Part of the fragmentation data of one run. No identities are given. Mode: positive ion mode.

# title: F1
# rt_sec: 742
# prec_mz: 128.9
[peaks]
82.1: 11.1
100.2: 23.4
110.9: 100.0
112.1: 4.7
129.1: 5.0

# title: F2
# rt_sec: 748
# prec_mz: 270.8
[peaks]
80.8: 28.3
100.6: 59.1
109.1: 63.7
121.2: 25.4
141.2: 48.4
149.3: 100.0
175.3: 69.2
215.5: 34.9
228.3: 33.2
238.8: 58.4
241.0: 30.0
243.1: 92.6
252.4: 48.2
253.2: 73.6

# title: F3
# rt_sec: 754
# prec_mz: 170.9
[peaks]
68.1: 4.2
69.0: 6.7
75.0: 13.9
82.8: 4.3
86.0: 48.0
97.0: 12.8
98.0: 8.1
113.1: 7.9
113.9: 28.1
114.8: 19.4
124.4: 6.6
125.9: 100.0
142.9: 45.0
153.5: 38.6

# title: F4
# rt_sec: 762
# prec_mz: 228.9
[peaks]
71.1: 3.6
83.0: 12.9
100.9: 4.3
110.9: 10.8
122.9: 1.8
128.9: 36.2
129.8: 4.6
140.8: 12.9
146.8: 61.0
182.0: 1.9
193.0: 15.3
204.6: 2.5
207.6: 3.5
210.9: 100.0

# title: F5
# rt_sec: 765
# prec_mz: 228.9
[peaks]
71.0: 3.7
82.3: 4.6
82.9: 4.1
100.8: 6.0
110.9: 5.0
128.8: 51.2
140.9: 14.2
146.2: 7.9
146.8: 77.0
193.0: 26.8
200.7: 2.3
210.1: 19.5
210.9: 100.0
228.7: 3.3

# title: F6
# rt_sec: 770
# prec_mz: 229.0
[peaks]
82.4: 5.7
100.8: 4.4
110.7: 7.2
128.1: 3.0
128.9: 45.9
140.8: 13.6
145.6: 2.3
146.8: 67.6
181.7: 2.2
192.8: 16.1
200.5: 4.3
209.8: 4.1
210.9: 100.0
228.8: 5.7

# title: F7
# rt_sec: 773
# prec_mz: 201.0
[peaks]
100.8: 3.1
110.9: 16.3
127.9: 5.8
128.8: 100.0
134.7: 1.0
145.3: 2.1
146.7: 29.7
152.8: 2.1
153.8: 2.2
155.0: 1.7
173.0: 2.2
182.9: 35.6
200.8: 2.0

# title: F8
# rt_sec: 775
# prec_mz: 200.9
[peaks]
82.8: 1.3
100.9: 5.4
106.9: 1.5
110.9: 17.5
127.8: 3.6
128.8: 100.0
146.0: 1.7
146.8: 16.7
152.6: 1.2
164.8: 2.6
176.6: 1.3
183.0: 27.2
201.0: 2.5

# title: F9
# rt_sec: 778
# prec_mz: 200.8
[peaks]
98.9: 1.9
100.9: 2.0
110.8: 13.2
128.0: 9.2
128.8: 100.0
140.1: 1.5
143.0: 1.6
145.7: 2.4
146.9: 13.8
152.9: 2.6
158.7: 5.6
165.0: 2.1
176.8: 2.5
182.9: 42.8

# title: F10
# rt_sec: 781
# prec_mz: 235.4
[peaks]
120.1: 8.7
144.0: 3.8
161.9: 4.7
176.9: 2.9
180.1: 2.9
186.9: 3.1
189.1: 14.5
189.9: 6.9
205.4: 2.6
206.3: 2.5
206.9: 100.0
207.8: 7.7
216.8: 14.0
218.9: 3.4

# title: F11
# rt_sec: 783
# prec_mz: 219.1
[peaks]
117.0: 3.5
157.3: 3.1
158.9: 3.2
160.9: 3.3
174.6: 3.1
175.4: 3.6
184.4: 3.3
188.2: 4.4
189.1: 5.9
190.7: 3.0
201.1: 3.9
202.4: 11.7
203.1: 100.0
204.0: 12.3

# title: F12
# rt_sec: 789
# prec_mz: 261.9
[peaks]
174.7: 14.0
175.9: 2.9
183.8: 2.7
197.1: 100.0
197.8: 10.8
212.7: 4.7
217.0: 3.0
219.2: 4.8
232.9: 2.8
233.9: 2.9
242.9: 7.8
244.9: 41.4
259.0: 4.7
262.2: 4.6

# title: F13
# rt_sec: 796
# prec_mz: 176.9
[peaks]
82.0: 2.8
96.6: 2.0
117.2: 4.9
130.0: 2.0
131.3: 1.7
134.8: 8.4
147.0: 2.9
147.8: 2.2
149.0: 9.6
153.7: 2.7
158.1: 15.3
158.9: 100.0
176.9: 50.6

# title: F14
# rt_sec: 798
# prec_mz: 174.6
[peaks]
106.8: 38.7
116.7: 21.1
132.0: 100.0
132.9: 30.9
144.2: 14.2
146.1: 75.0
147.0: 60.8
150.9: 25.4
157.2: 23.0
159.6: 14.0
160.9: 33.7
162.2: 40.6
171.2: 30.4
175.0: 41.0

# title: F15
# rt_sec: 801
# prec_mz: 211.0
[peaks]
70.0: 27.4
85.9: 32.0
109.0: 7.8
113.9: 7.1
126.9: 8.9
140.9: 7.7
155.0: 14.2
164.9: 6.3
182.3: 12.2
183.1: 100.0
192.0: 17.5
193.1: 89.0
194.0: 54.7
210.9: 8.2

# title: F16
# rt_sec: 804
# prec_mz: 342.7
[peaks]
180.9: 32.2
229.1: 44.4
239.0: 32.8
268.3: 48.2
274.2: 23.8
285.8: 56.4
297.0: 55.3
301.3: 18.8
303.7: 20.1
314.0: 27.4
323.9: 21.2
325.2: 18.8
332.9: 29.6
342.5: 100.0

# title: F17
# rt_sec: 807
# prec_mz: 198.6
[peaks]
69.8: 31.4
74.0: 49.5
83.1: 28.4
86.0: 24.6
112.9: 53.5
139.5: 38.0
142.0: 34.2
152.9: 48.1
157.0: 28.7
169.8: 81.3
174.7: 100.0
179.7: 46.0
188.4: 36.7
198.4: 30.9

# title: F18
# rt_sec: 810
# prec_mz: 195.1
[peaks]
70.0: 100.0
71.2: 1.3
98.1: 3.8
110.0: 1.3
135.0: 15.1
138.1: 21.5
138.7: 4.4
149.5: 1.2
151.2: 4.4
167.1: 3.3
171.3: 1.5
175.9: 2.6
193.3: 1.8
195.0: 7.3

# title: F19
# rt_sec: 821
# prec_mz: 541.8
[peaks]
307.0: 18.1
322.8: 50.0
327.9: 23.3
364.9: 19.1
400.2: 20.9
406.0: 64.8
495.0: 20.8
504.9: 100.0
513.9: 22.9
521.8: 17.9
523.2: 45.2
524.1: 28.0
530.3: 23.7
533.8: 29.4

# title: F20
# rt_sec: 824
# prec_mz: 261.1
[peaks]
107.0: 4.4
136.0: 100.0
146.9: 9.0
152.6: 3.2
154.9: 21.0
188.1: 3.8
212.9: 5.9
220.0: 5.2
232.3: 5.5
233.0: 90.7
233.8: 7.2
242.6: 5.1
244.0: 6.2
252.3: 10.9

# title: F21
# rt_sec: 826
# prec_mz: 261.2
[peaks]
106.9: 3.7
135.2: 2.9
136.0: 100.0
137.1: 6.6
146.9: 7.9
154.1: 6.2
155.0: 17.0
188.2: 4.4
200.5: 2.8
202.0: 3.5
215.2: 3.5
232.1: 2.8
233.0: 95.6
233.9: 6.4

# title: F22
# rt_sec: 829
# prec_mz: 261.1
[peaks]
82.1: 2.5
113.1: 3.2
119.0: 3.1
119.9: 2.6
136.0: 100.0
137.1: 3.4
147.1: 13.0
149.1: 2.6
154.9: 17.6
197.1: 5.2
215.8: 5.0
233.0: 70.0
233.9: 4.0
243.9: 3.6

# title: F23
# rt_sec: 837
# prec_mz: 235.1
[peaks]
87.0: 4.3
126.9: 3.5
146.1: 4.2
150.2: 5.7
160.4: 6.5
161.1: 8.1
172.0: 4.3
176.1: 9.0
179.2: 19.4
189.1: 3.4
191.0: 6.1
207.1: 100.0
217.0: 34.3
234.9: 8.6

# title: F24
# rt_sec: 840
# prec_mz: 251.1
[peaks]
165.8: 24.0
173.0: 71.6
195.6: 29.6
196.6: 31.3
209.1: 27.7
222.1: 62.6
223.1: 57.0
227.0: 52.9
232.5: 47.9
233.1: 100.0
235.5: 43.5
237.2: 33.9
238.8: 40.5
248.8: 55.4

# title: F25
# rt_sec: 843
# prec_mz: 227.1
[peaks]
68.0: 4.4
86.0: 49.6
112.9: 11.7
113.9: 2.4
152.9: 13.2
170.1: 2.5
179.4: 2.1
181.0: 100.0
182.2: 3.8
198.6: 8.6
199.2: 4.6
208.9: 56.8
210.1: 2.2
227.0: 7.6

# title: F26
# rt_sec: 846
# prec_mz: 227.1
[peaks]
67.9: 2.2
85.1: 5.5
86.0: 47.8
97.8: 5.5
112.9: 24.6
153.1: 6.9
170.3: 3.3
179.0: 2.8
179.8: 5.2
181.0: 100.0
191.4: 3.1
198.9: 10.6
209.0: 50.9
210.2: 2.6

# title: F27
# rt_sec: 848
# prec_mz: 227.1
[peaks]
67.8: 3.0
85.2: 6.0
86.0: 64.4
98.4: 6.7
112.9: 7.0
115.0: 4.0
152.9: 16.1
180.3: 5.9
181.0: 100.0
191.1: 4.4
198.9: 22.2
208.2: 2.7
209.0: 59.3
209.8: 4.6

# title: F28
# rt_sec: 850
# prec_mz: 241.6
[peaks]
155.5: 15.0
163.0: 43.0
186.9: 10.9
190.9: 50.9
195.2: 13.5
205.0: 12.4
208.3: 11.7
212.8: 15.7
214.0: 16.0
223.1: 35.0
224.0: 14.8
226.9: 100.0
237.7: 11.2
241.7: 22.5

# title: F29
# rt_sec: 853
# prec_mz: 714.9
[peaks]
502.3: 46.4
506.4: 35.4
588.5: 62.8
627.3: 47.4
629.9: 33.8
642.4: 26.5
644.5: 26.3
654.8: 36.0
666.6: 38.3
679.0: 24.9
695.8: 32.9
696.8: 100.0
697.5: 33.9
715.1: 31.2

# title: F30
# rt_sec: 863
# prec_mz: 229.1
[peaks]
70.9: 5.3
81.1: 5.0
85.8: 5.3
100.9: 4.6
110.9: 9.6
128.0: 4.4
128.8: 66.7
140.9: 11.6
146.8: 98.5
193.0: 35.4
200.4: 9.4
210.3: 30.6
211.0: 100.0
229.0: 7.0

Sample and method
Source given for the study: lichen-associated bacterial communities
MS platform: Ion trap LC/MS Thermo
Preparation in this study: Bacterial extracts analysed by LC-MS on a Thermo ion trap instrument in positive ionisation mode.
This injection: method: positive mode, ion trap LC-MS
Dataset: lichen-associated bacterial communities extracts positive mode
